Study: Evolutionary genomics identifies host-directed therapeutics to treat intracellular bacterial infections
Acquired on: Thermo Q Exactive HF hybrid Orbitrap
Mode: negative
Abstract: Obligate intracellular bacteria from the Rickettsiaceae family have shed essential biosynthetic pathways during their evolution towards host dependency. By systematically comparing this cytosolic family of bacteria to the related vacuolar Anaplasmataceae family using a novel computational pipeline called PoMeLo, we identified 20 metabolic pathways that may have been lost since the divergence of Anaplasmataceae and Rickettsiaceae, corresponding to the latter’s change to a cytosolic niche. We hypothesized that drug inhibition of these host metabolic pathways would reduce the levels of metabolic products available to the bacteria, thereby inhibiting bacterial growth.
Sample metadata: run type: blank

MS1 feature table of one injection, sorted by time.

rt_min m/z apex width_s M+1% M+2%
6.42 143.865 2.5e5 17 - -
6.42 376.813 2.0e5 50 - -
6.42 378.810 8.2e4 38 - -
6.42 398.794 7.0e4 22 - -
6.42 187.812 5.3e4 5 - -
6.42 94.995 2.1e5 18 - -
6.42 160.806 1.4e5 5 - -
6.42 162.802 1.3e5 5 - -
6.42 364.872 5.4e4 13 - -
6.43 140.986 2.4e5 9 - -
6.43 162.831 6.1e4 9 - -
6.43 180.973 5.2e4 2 - -
6.44 165.022 2.9e5 70 - -
6.44 160.834 6.8e4 8 - -
6.45 91.020 2.3e5 2 - -
6.45 205.029 6.5e4 6 - -
6.46 160.880 1.6e5 3 - -
6.46 102.957 1.3e5 38 - -
6.46 187.908 5.9e4 8 - -
6.47 285.000 6.3e4 13 - -
6.47 164.875 5.4e4 14 - -
6.47 388.766 5.0e4 8 - -
6.47 385.874 8.0e4 54 - -
6.47 91.020 1.4e5 1 - -
6.48 90.999 7.0e4 2 - -
6.49 178.904 5.9e4 23 - -
6.50 90.988 2.5e5 7 - -
6.50 170.833 9.6e4 16 - -
6.50 112.964 7.2e4 12 - -
6.51 214.880 4.4e5 16 - -
6.51 141.868 4.2e5 17 - -
6.51 182.897 2.3e5 69 - -
6.51 258.916 1.9e5 76 - -
6.51 325.862 1.7e5 18 - -
6.51 335.891 1.5e5 54 18 -
6.51 173.004 1.5e5 44 - -
6.51 408.823 8.4e4 18 - -
6.51 190.859 7.3e4 16 - -
6.52 216.877 1.8e5 16 - -
6.52 188.862 1.2e5 18 - -
6.52 321.904 9.4e4 18 - -
6.52 327.859 9.2e4 17 - -
6.52 240.855 9.0e4 17 - -
6.52 187.907 6.9e4 6 - -
6.52 130.875 5.4e4 16 - -
6.53 91.007 1.1e5 10 - -
6.53 265.877 5.0e4 6 - -
6.54 140.986 1.9e5 10 - -
6.55 191.855 4.7e5 17 - -
6.55 136.863 3.1e5 20 - -
6.55 168.875 5.7e4 21 - -
6.55 172.868 5.4e5 37 - -
6.55 126.881 4.9e5 20 - -
6.55 185.866 3.3e5 17 - -
6.55 128.878 3.0e5 20 - -
6.55 92.920 1.1e5 49 - -
6.55 174.865 9.4e4 19 - -
6.55 359.878 7.9e4 10 - -
6.55 142.982 6.8e4 20 - -
6.56 91.008 7.7e4 4 - -
6.56 179.903 4.8e4 3 - -
6.57 357.881 1.2e5 19 - -
6.57 238.858 1.2e5 18 - -
6.57 319.827 1.0e5 6 - -
6.57 121.944 6.0e4 7 - -
6.57 368.781 5.8e4 6 - -
6.57 275.880 5.7e4 6 - -
6.57 320.778 5.5e4 5 - -
6.58 91.000 9.4e4 8 - -
6.58 366.784 8.8e4 10 - -
6.58 306.773 9.6e4 6 - -
6.58 164.798 7.2e4 4 - -
6.58 255.749 6.4e4 3 - -
6.58 329.810 6.2e4 3 - -
6.58 161.046 6.1e4 11 - -
6.58 316.801 6.0e4 5 - -
6.58 257.745 5.9e4 2 - -
6.59 161.842 4.8e5 10 - -
6.59 119.947 1.4e5 18 - -
6.59 164.875 9.2e4 4 - -
6.59 308.770 8.5e4 6 - -
6.59 298.741 8.0e4 6 - -
6.59 113.008 5.8e4 7 - -
6.60 166.833 5.3e5 12 - -
6.60 197.860 2.2e5 2 - -
6.60 195.863 1.9e5 2 - -
6.60 103.040 1.1e5 5 - -
6.60 220.798 7.0e4 5 - -
6.61 164.797 7.0e4 3 - -
6.61 346.671 6.6e4 6 - -
6.61 265.886 6.0e4 6 - -
6.61 222.850 5.9e4 8 - -
6.62 218.801 6.0e4 5 - -
6.62 220.845 5.1e4 5 - -
6.63 99.926 8.1e4 3 - -
6.63 300.866 6.8e4 4 - -
6.63 217.850 5.8e4 5 - -
6.63 91.008 8.3e4 4 - -
6.64 267.848 2.5e5 7 - -
6.64 209.067 7.4e4 9 - -
